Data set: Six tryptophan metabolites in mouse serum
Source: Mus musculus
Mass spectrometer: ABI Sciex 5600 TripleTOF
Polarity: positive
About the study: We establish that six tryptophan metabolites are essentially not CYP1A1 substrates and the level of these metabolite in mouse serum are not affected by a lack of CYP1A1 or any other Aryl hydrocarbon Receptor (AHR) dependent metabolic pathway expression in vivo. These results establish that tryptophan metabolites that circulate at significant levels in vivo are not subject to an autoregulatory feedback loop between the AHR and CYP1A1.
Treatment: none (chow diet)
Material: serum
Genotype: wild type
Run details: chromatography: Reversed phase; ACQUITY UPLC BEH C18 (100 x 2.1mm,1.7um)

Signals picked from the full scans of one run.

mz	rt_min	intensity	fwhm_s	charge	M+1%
913.5982	13.99	7.4e3	13	-	-
979.5949	13.99	6.6e3	8	-	-
743.9892	13.99	6.4e3	10	2	102
768.4838	13.99	6.3e3	8	-	-
487.8293	13.99	6.0e3	8	-	-
648.9274	13.99	5.6e3	21	2	58
679.4596	13.99	5.3e3	10	-	-
723.4774	13.99	5.0e3	10	-	-
509.8449	13.99	4.5e3	16	-	-
534.3331	13.99	4.5e3	16	-	-
680.4564	13.99	4.3e3	18	-	-
908.6470	13.99	4.0e3	16	-	-
766.0011	13.99	3.9e3	16	-	-
466.3219	13.99	3.8e3	16	-	-
585.4019	13.99	3.6e3	10	-	-
670.9419	13.99	3.4e3	16	-	-
570.3521	14.03	2.7e5	8	1	34
529.3080	14.03	1.0e4	18	-	-
582.8898	14.03	9.4e3	10	2	80
699.9622	14.03	5.6e3	16	1	32
869.5749	14.03	5.6e3	16	-	-
721.9752	14.03	4.8e3	13	2	100
635.4301	14.03	4.5e3	13	1	47
596.3874	14.03	4.3e3	10	-	-
571.8975	14.03	3.8e3	10	2	72
746.4725	14.03	3.6e3	13	-	-
596.8981	14.03	3.1e3	13	-	-
508.3366	14.07	7.9e4	10	1	29
454.2894	14.07	3.9e4	8	-	-
327.2307	14.07	1.2e4	10	-	-
560.8773	14.07	8.2e3	10	2	71
552.3627	14.07	5.6e3	13	-	-
574.3760	14.07	5.5e3	16	2	77
563.8549	14.07	4.2e3	16	-	-
864.6215	14.07	4.1e3	13	-	-
496.3358	14.12	2.1e6	10	1	38
518.3181	14.12	1.9e5	10	-	-
297.1452	14.12	6.2e3	23	-	-
549.8842	14.12	3.7e3	16	-	-
313.1656	14.12	3.2e3	18	-	-
